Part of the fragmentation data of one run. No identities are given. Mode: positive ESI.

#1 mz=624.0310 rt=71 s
393.970 ; intensité 9,
413.972 ; intensité 8,
455.989 ; intensité 7,
475.996 ; intensité 8,
477.988 ; intensité 8,
540.002 ; intensité 12,
558.014 ; intensité 7,
622.027 ; intensité 100,
622.111 ; intensité 7,
624.036 ; intensité 5

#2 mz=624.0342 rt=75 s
289.937 ; intensité 5,
331.958 ; intensité 5,
351.957 ; intensité 5,
393.970 ; intensité 8,
413.978 ; intensité 4,
475.996 ; intensité 6,
477.992 ; intensité 10,
540.003 ; intensité 11,
622.030 ; intensité 100,
624.027 ; intensité 5

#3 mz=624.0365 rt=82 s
285.951 ; intensité 4,
331.955 ; intensité 7,
393.972 ; intensité 8,
475.992 ; intensité 7,
477.991 ; intensité 7,
540.005 ; intensité 20,
558.013 ; intensité 7,
559.018 ; intensité 4,
622.030 ; intensité 100,
624.027 ; intensité 5

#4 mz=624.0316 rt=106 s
289.944 ; intensité 4,
349.958 ; intensité 4,
393.970 ; intensité 4,
455.988 ; intensité 7,
475.995 ; intensité 5,
477.992 ; intensité 8,
540.005 ; intensité 17,
558.014 ; intensité 8,
622.029 ; intensité 100,
622.151 ; intensité 3

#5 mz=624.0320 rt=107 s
287.950 ; intensité 3,
351.957 ; intensité 5,
393.968 ; intensité 8,
413.971 ; intensité 4,
455.988 ; intensité 4,
475.991 ; intensité 3,
477.992 ; intensité 6,
540.005 ; intensité 12,
558.021 ; intensité 6,
622.029 ; intensité 100

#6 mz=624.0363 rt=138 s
269.939 ; intensité 5,
331.955 ; intensité 9,
351.960 ; intensité 5,
393.970 ; intensité 11,
475.993 ; intensité 8,
477.987 ; intensité 8,
540.004 ; intensité 13,
558.014 ; intensité 5,
622.029 ; intensité 100,
622.122 ; intensité 5

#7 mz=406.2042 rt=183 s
97.009 ; intensité 23,
166.068 ; intensité 29,
181.094 ; intensité 21,
278.120 ; intensité 58,
304.136 ; intensité 100,
358.221 ; intensité 64,
374.213 ; intensité 23,
376.228 ; intensité 66,
390.245 ; intensité 71,
406.204 ; intensité 64

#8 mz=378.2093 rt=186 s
107.048 ; intensité 8,
132.093 ; intensité 7,
140.051 ; intensité 7,
152.058 ; intensité 7,
161.096 ; intensité 10,
166.068 ; intensité 13,
181.088 ; intensité 7,
194.099 ; intensité 9,
261.130 ; intensité 7,
378.208 ; intensité 100

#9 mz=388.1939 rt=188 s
97.010 ; intensité 7,
114.040 ; intensité 7,
133.066 ; intensité 8,
140.052 ; intensité 8,
162.061 ; intensité 7,
338.153 ; intensité 11,
340.167 ; intensité 7,
370.178 ; intensité 8,
372.198 ; intensité 12,
388.195 ; intensité 100

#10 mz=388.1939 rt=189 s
138.038 ; intensité 5,
149.021 ; intensité 10,
153.062 ; intensité 8,
241.122 ; intensité 6,
340.173 ; intensité 6,
356.163 ; intensité 8,
359.191 ; intensité 6,
372.200 ; intensité 6,
373.200 ; intensité 7,
388.194 ; intensité 100

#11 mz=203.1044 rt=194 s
162.980 ; intensité 4,
203.104 ; intensité 100

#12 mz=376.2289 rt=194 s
105.068 ; intensité 9,
137.041 ; intensité 8,
181.122 ; intensité 33,
193.068 ; intensité 8,
274.167 ; intensité 11,
326.190 ; intensité 13,
358.219 ; intensité 100,
359.219 ; intensité 26,
360.222 ; intensité 14,
376.227 ; intensité 12

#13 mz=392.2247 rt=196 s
149.022 ; intensité 7,
152.054 ; intensité 6,
166.068 ; intensité 6,
274.162 ; intensité 7,
326.192 ; intensité 7,
358.219 ; intensité 100,
359.223 ; intensité 21,
360.218 ; intensité 9,
374.212 ; intensité 8,
392.223 ; intensité 11

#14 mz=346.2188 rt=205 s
91.054 ; intensité 4,
123.026 ; intensité 4,
140.051 ; intensité 10,
148.112 ; intensité 4,
152.052 ; intensité 7,
166.069 ; intensité 10,
247.141 ; intensité 5,
326.197 ; intensité 11,
344.205 ; intensité 10,
346.220 ; intensité 100

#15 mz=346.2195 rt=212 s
100.036 ; intensité 5,
140.052 ; intensité 7,
145.100 ; intensité 6,
152.051 ; intensité 10,
166.068 ; intensité 9,
181.087 ; intensité 4,
328.205 ; intensité 4,
344.204 ; intensité 47,
344.254 ; intensité 4,
346.220 ; intensité 100

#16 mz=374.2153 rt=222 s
94.067 ; intensité 34,
114.034 ; intensité 40,
140.053 ; intensité 47,
143.086 ; intensité 42,
166.064 ; intensité 29,
177.071 ; intensité 35,
195.083 ; intensité 35,
344.200 ; intensité 78,
345.210 ; intensité 27,
374.214 ; intensité 100

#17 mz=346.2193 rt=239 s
107.075 ; intensité 4,
113.040 ; intensité 4,
117.069 ; intensité 3,
118.081 ; intensité 4,
140.052 ; intensité 6,
145.102 ; intensité 5,
152.050 ; intensité 6,
166.068 ; intensité 8,
179.090 ; intensité 3,
346.220 ; intensité 100

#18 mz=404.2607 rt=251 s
125.028 ; intensité 8,
137.041 ; intensité 9,
140.053 ; intensité 14,
143.087 ; intensité 8,
145.104 ; intensité 7,
342.188 ; intensité 11,
370.214 ; intensité 7,
374.206 ; intensité 7,
402.246 ; intensité 39,
404.260 ; intensité 100

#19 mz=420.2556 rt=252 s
145.102 ; intensité 7,
152.052 ; intensité 8,
274.162 ; intensité 11,
326.199 ; intensité 7,
327.196 ; intensité 7,
358.220 ; intensité 100,
359.222 ; intensité 32,
360.222 ; intensité 15,
361.216 ; intensité 6,
420.256 ; intensité 42

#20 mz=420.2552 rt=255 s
105.068 ; intensité 4,
145.101 ; intensité 7,
155.087 ; intensité 4,
274.162 ; intensité 10,
326.196 ; intensité 5,
358.220 ; intensité 100,
359.221 ; intensité 18,
360.220 ; intensité 6,
361.235 ; intensité 4,
420.255 ; intensité 14

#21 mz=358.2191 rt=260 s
140.050 ; intensité 34,
148.109 ; intensité 35,
149.043 ; intensité 23,
260.146 ; intensité 36,
326.196 ; intensité 40,
358.220 ; intensité 100

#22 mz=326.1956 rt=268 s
97.010 ; intensité 6,
111.026 ; intensité 6,
129.069 ; intensité 16,
131.085 ; intensité 7,
146.101 ; intensité 6,
152.054 ; intensité 7,
164.048 ; intensité 7,
169.099 ; intensité 9,
211.152 ; intensité 6,
326.193 ; intensité 100

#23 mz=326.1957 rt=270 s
103.054 ; intensité 10,
105.070 ; intensité 8,
129.071 ; intensité 7,
132.079 ; intensité 8,
140.059 ; intensité 8,
142.077 ; intensité 7,
152.055 ; intensité 11,
169.100 ; intensité 9,
220.113 ; intensité 9,
326.192 ; intensité 100

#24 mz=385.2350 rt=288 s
117.069 ; intensité 30,
119.084 ; intensité 27,
131.084 ; intensité 24,
166.069 ; intensité 46,
180.086 ; intensité 26,
309.203 ; intensité 38,
326.193 ; intensité 100,
327.198 ; intensité 50,
328.213 ; intensité 57,
385.231 ; intensité 25

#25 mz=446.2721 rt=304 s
105.070 ; intensité 8,
131.086 ; intensité 15,
140.052 ; intensité 9,
145.102 ; intensité 7,
152.054 ; intensité 13,
166.070 ; intensité 16,
273.165 ; intensité 7,
302.189 ; intensité 7,
386.252 ; intensité 12,
446.272 ; intensité 100

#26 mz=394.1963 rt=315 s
115.054 ; intensité 4,
140.053 ; intensité 6,
152.053 ; intensité 5,
154.067 ; intensité 4,
166.070 ; intensité 7,
167.084 ; intensité 4,
181.091 ; intensité 6,
194.103 ; intensité 4,
392.227 ; intensité 4,
394.196 ; intensité 100

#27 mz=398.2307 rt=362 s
163.071 ; intensité 3,
204.097 ; intensité 4,
247.132 ; intensité 4,
260.157 ; intensité 3,
288.154 ; intensité 3,
296.297 ; intensité 13,
297.296 ; intensité 4,
380.219 ; intensité 4,
396.200 ; intensité 3,
398.231 ; intensité 100

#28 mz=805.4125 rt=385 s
207.099 ; intensité 69,
208.102 ; intensité 7,
334.174 ; intensité 8,
337.102 ; intensité 8,
337.234 ; intensité 100,
338.239 ; intensité 19,
491.168 ; intensité 54,
492.174 ; intensité 21,
509.179 ; intensité 49,
510.180 ; intensité 22

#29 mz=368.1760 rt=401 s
131.085 ; intensité 1,
237.182 ; intensité 2,
324.325 ; intensité 1,
332.194 ; intensité 1,
368.175 ; intensité 100

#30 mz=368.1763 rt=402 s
120.090 ; intensité 1,
268.265 ; intensité 1,
324.325 ; intensité 1,
325.170 ; intensité 1,
366.299 ; intensité 1,
368.176 ; intensité 100

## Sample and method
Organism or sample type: Cyanobacteria
Mass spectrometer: maXis
Dataset: Cyanobacteria Plate 32 33 34
